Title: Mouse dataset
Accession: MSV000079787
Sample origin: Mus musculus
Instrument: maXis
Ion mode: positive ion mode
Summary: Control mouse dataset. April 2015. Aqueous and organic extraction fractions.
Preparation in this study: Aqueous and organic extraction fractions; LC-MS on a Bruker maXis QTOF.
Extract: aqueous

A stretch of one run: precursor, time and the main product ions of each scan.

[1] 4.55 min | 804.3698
102.052:25 129.100:42 143.118:38 171.114:85 175.119:27 185.128:29 185.162:25 187.110:21 203.066:27 230.110:22 231.061:40 250.119:34 284.197:61 316.148:26 328.185:53 344.145:100 369.180:22 370.170:22 373.131:26 415.181:96 438.179:25 458.232:25 486.217:86 487.223:25 498.287:23 571.307:22 599.300:55 696.277:25

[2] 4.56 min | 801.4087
129.101:20 143.117:45 171.112:72 175.119:19 185.165:25 201.121:35 213.159:16 229.114:16 239.176:20 284.196:100 285.201:30 328.187:36 329.187:18 344.145:32 361.221:29 383.265:19 399.218:16 413.240:15 415.178:22 438.185:16 486.218:33 498.283:33 512.304:19 599.296:15 641.351:24 740.421:21 741.413:16 799.374:15

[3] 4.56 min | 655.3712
110.072:46 120.079:62 129.102:69 136.077:53 143.115:42 159.094:50 173.128:44 175.115:41 183.112:35 199.113:42 200.106:47 200.138:47 201.123:100 203.106:33 212.106:57 213.091:37 215.138:45 228.133:35 229.118:38 244.167:36 249.122:42 250.127:34 280.165:45 296.200:50 313.145:49 325.191:40 414.193:36 615.282:36

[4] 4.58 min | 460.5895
102.055:7 120.080:77 121.083:10 129.102:38 144.080:9 147.112:9 159.112:12 162.092:10 191.119:7 207.113:100 208.115:12 209.091:8 215.140:21 219.113:8 226.118:22 226.156:7 233.164:12 235.108:29 243.134:12 244.129:20 244.165:32 249.122:16 261.159:9 277.117:18 315.168:8 334.141:7 364.150:9 414.235:7

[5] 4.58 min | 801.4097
110.069:30 129.101:35 136.071:25 143.117:34 171.113:52 175.118:20 185.163:31 186.123:22 211.141:19 215.138:35 217.115:19 229.120:24 284.196:86 328.185:68 344.145:26 355.264:22 358.160:28 361.222:24 383.264:25 399.221:27 400.228:25 415.180:19 456.265:18 487.231:18 498.290:26 541.294:18 556.272:19 799.364:100

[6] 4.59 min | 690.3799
120.080:86 121.082:23 129.102:52 143.117:24 147.113:30 159.111:29 173.127:34 185.165:27 187.108:25 201.123:32 207.112:60 226.117:40 233.167:30 235.105:60 243.136:28 244.129:30 244.164:100 245.169:27 277.116:35 279.130:20 316.165:33 364.147:36 435.219:25 561.301:28 576.291:24 597.331:22 597.832:23 690.379:73

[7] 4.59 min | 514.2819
104.052:31 110.070:24 120.080:26 129.101:52 136.074:17 143.080:44 147.112:15 167.080:20 173.128:63 174.132:20 183.113:29 185.092:64 187.109:18 199.181:15 200.139:24 201.122:90 213.087:100 214.089:20 229.118:36 244.164:22 271.061:16 301.187:65 326.172:16 344.142:34 412.265:17 441.199:30 442.197:21 456.241:15

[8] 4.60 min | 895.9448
129.100:25 136.074:23 159.074:24 173.089:31 195.114:27 213.086:25 215.137:24 223.108:88 226.153:23 251.101:52 287.131:26 310.217:26 330.163:24 380.145:100 381.143:25 398.164:26 406.188:25 471.273:24 542.325:23 549.773:24 649.839:41 650.337:35 689.346:26 739.385:27 845.916:25 892.425:28 893.950:24 895.956:40

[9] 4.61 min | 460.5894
110.068:9 120.081:100 121.083:12 129.103:49 136.075:8 144.081:12 147.111:20 159.112:16 162.092:11 187.144:11 189.100:9 197.129:9 207.112:85 208.115:21 209.090:8 215.139:29 219.113:10 226.117:28 226.154:8 235.108:36 244.129:25 244.167:26 249.124:13 261.157:8 277.121:17 315.167:11 364.151:15 414.236:11

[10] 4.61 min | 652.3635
136.074:14 171.112:9 175.118:26 183.152:10 185.164:100 186.167:9 187.145:10 199.108:30 200.108:10 213.086:9 213.160:98 214.160:12 215.139:22 227.103:42 271.174:9 288.202:36 314.206:16 328.150:12 340.185:24 488.280:21 495.767:38 496.265:34 496.768:10 537.279:15 546.291:21 546.788:27 643.356:15 643.856:12

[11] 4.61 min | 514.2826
104.050:22 110.070:27 120.080:38 129.102:79 136.073:18 143.081:42 147.112:18 155.082:22 159.086:27 173.129:41 183.113:36 185.091:49 185.129:18 187.145:28 201.123:100 202.123:19 213.086:59 214.089:18 227.147:18 229.116:30 244.164:50 271.055:22 301.183:47 326.167:20 343.159:18 344.141:32 441.198:31 462.265:43

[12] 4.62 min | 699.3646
120.080:38 129.101:70 133.059:39 136.076:29 171.079:21 171.112:37 173.130:30 181.097:30 185.164:62 199.111:22 213.087:29 213.160:100 215.138:33 223.109:44 230.118:24 242.149:48 243.134:35 246.144:22 260.123:38 295.176:23 340.194:29 341.207:25 371.190:40 493.260:23 500.228:23 520.245:24 568.260:21 599.307:25

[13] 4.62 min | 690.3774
101.068:47 110.072:36 120.080:73 129.101:100 155.080:50 157.132:36 173.123:37 187.104:33 200.138:37 215.136:50 226.121:31 227.118:34 229.125:37 233.163:31 235.109:34 243.141:38 244.129:37 244.164:47 269.181:31 277.115:35 297.158:35 316.160:50 406.718:31 428.210:37 447.237:31 463.228:37 534.231:32 654.378:33

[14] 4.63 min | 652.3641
110.070:19 120.079:22 129.101:42 136.075:50 139.084:18 159.089:24 171.114:19 175.119:39 185.165:100 199.107:57 201.124:40 213.159:83 214.159:42 215.139:49 227.102:52 288.201:49 314.202:28 328.150:28 340.184:24 341.185:21 488.278:38 489.274:19 495.766:26 496.273:28 496.768:18 546.288:40 546.786:20 643.867:19

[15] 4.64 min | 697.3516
129.065:30 129.102:100 130.060:31 130.085:32 133.060:60 136.075:28 143.120:31 159.089:49 177.098:32 185.165:60 199.109:29 201.123:35 213.158:39 215.140:37 223.109:30 226.116:38 228.129:36 242.147:29 243.137:38 255.148:29 260.124:65 261.124:32 272.176:41 358.169:28 371.189:35 473.249:33 599.312:45 679.322:30

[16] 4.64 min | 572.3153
120.079:56 129.102:57 136.077:33 157.134:100 167.083:38 173.127:30 175.119:29 183.112:38 185.128:82 185.162:34 187.106:27 201.123:97 212.106:30 213.157:40 215.135:67 217.131:46 229.118:40 230.110:33 242.149:43 243.131:50 245.129:38 255.146:41 298.214:30 325.182:28 326.174:32 345.159:30 504.250:28 516.288:63

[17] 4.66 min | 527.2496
102.054:16 104.053:23 110.073:16 120.080:22 129.102:100 136.074:53 139.049:12 143.118:17 147.112:28 159.091:25 169.099:11 186.124:16 187.105:22 188.074:11 201.120:22 203.118:15 215.138:13 216.094:16 229.116:13 233.095:15 234.123:12 240.134:23 242.086:11 250.121:16 251.118:13 278.151:22 474.234:12 491.261:14

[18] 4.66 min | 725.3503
110.071:13 120.080:13 129.101:16 136.074:12 155.077:8 169.102:14 185.127:8 185.165:8 187.106:8 187.139:7 213.086:34 215.138:7 220.095:7 229.156:10 240.138:8 266.111:7 282.177:7 284.124:100 285.124:18 318.130:7 329.149:16 369.210:8 397.205:23 398.210:7 431.234:7 532.265:8 560.268:14 561.267:7

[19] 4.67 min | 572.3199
110.070:69 120.081:33 129.102:97 136.074:64 157.131:100 159.072:33 173.127:26 175.116:27 184.154:27 185.128:79 185.164:91 187.103:36 197.127:39 199.181:27 201.122:71 205.094:26 213.155:39 215.137:37 217.129:38 223.104:35 229.116:57 243.134:79 298.210:29 328.187:46 342.206:27 427.253:43 516.291:45 526.325:33

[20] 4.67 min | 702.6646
104.053:31 120.079:41 129.102:100 130.082:30 136.075:98 141.099:40 148.081:29 155.083:30 157.098:33 173.127:37 185.161:28 197.127:35 200.141:50 201.123:46 215.137:63 216.096:72 223.154:35 226.082:35 228.134:35 229.150:35 243.137:30 244.092:41 245.074:31 312.190:48 357.176:32 383.150:33 470.254:35 586.311:28

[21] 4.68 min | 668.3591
110.071:14 120.081:18 129.101:30 130.050:15 136.075:21 143.123:15 155.082:19 157.131:15 159.091:22 186.118:20 187.143:100 188.150:14 199.182:14 200.140:22 201.123:21 211.142:14 213.086:15 215.139:31 227.102:20 231.098:17 235.115:18 243.137:15 244.128:20 256.092:23 348.190:15 458.235:15 622.031:84 623.030:21

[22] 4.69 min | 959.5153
129.096:15 136.075:63 147.114:13 223.107:18 228.135:20 244.165:100 251.104:19 290.112:16 291.113:16 297.192:22 331.154:17 336.118:43 337.134:15 423.153:14 434.183:20 462.158:30 480.169:23 575.246:19 576.253:14 610.315:15 632.265:14 650.278:18 689.286:32 690.283:14 707.306:23 804.350:15 887.521:30 959.517:82

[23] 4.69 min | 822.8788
110.070:23 120.079:56 129.102:20 159.088:58 169.133:20 171.115:17 175.085:67 176.091:23 201.122:18 215.141:17 217.118:86 306.157:77 307.163:21 308.166:19 316.133:30 332.145:20 334.154:100 335.162:22 346.145:20 423.201:23 463.196:83 464.194:20 526.190:23 639.311:19 754.293:35 755.300:19 819.434:18 820.393:20

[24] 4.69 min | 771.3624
120.080:16 127.085:8 129.103:5 155.082:46 156.083:5 175.118:12 187.068:5 199.180:47 200.184:7 203.112:5 227.174:19 251.120:7 276.165:5 302.150:38 303.152:15 405.193:7 423.234:19 424.236:7 433.188:9 536.200:9 652.301:14 653.305:7 658.280:100 658.782:71 659.281:41 659.778:20 660.278:5 763.346:7

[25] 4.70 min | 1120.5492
213.089:11 223.108:11 251.101:11 270.104:9 370.172:10 380.143:24 398.166:19 469.235:9 480.216:9 497.232:34 498.233:11 499.239:9 610.312:9 611.299:15 628.329:100 629.334:40 630.329:16 634.286:10 676.353:8 741.413:14 742.426:11 872.381:8 890.392:14 891.395:13 989.447:15 1102.528:8 1104.491:9 1120.545:52

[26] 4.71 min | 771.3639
120.080:19 127.087:14 155.082:54 156.082:6 175.120:13 199.179:39 205.096:6 227.176:24 251.121:16 259.141:8 274.156:11 276.166:10 302.149:45 303.154:13 357.187:8 405.194:7 423.236:22 433.190:8 595.286:7 649.265:6 649.770:6 652.302:21 653.307:9 658.281:100 658.779:83 659.281:41 659.779:17 771.353:6

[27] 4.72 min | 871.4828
185.093:24 201.123:36 217.117:19 226.113:21 229.151:28 243.106:89 244.111:29 312.130:78 330.139:55 339.171:19 383.216:25 415.223:21 425.214:84 443.222:67 447.208:19 485.230:20 511.286:20 539.289:19 556.307:50 557.311:26 598.317:19 625.324:29 626.315:34 643.345:69 644.340:27 667.355:19 869.406:25 871.484:100

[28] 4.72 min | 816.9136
110.071:20 129.099:57 171.075:23 187.105:22 187.141:22 188.103:28 189.068:20 193.098:21 201.122:25 215.139:26 216.098:43 227.101:27 244.164:100 328.174:26 336.121:35 342.174:21 357.246:20 386.148:42 404.155:40 421.204:20 449.202:22 470.260:88 471.263:33 472.231:21 499.234:29 517.245:20 616.303:21 808.915:21

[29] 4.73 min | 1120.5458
213.086:18 249.160:19 251.102:31 252.096:24 270.107:19 312.183:21 326.171:22 380.144:26 399.175:18 447.200:19 482.260:18 497.242:30 498.226:19 594.374:18 610.321:29 628.330:80 629.334:24 733.301:19 741.409:18 762.335:24 871.472:20 890.393:31 896.410:19 968.492:19 969.447:19 990.445:25 1069.251:20 1120.550:100

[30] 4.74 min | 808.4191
110.071:19 129.102:19 157.133:51 175.119:13 185.128:100 185.160:13 187.107:18 201.124:18 203.103:20 213.158:14 215.144:14 229.117:21 231.097:24 247.123:13 256.129:14 298.214:62 299.210:30 328.183:85 330.167:25 361.216:26 397.279:23 429.229:28 494.293:18 512.311:29 625.393:15 626.397:18 641.347:17 754.435:16
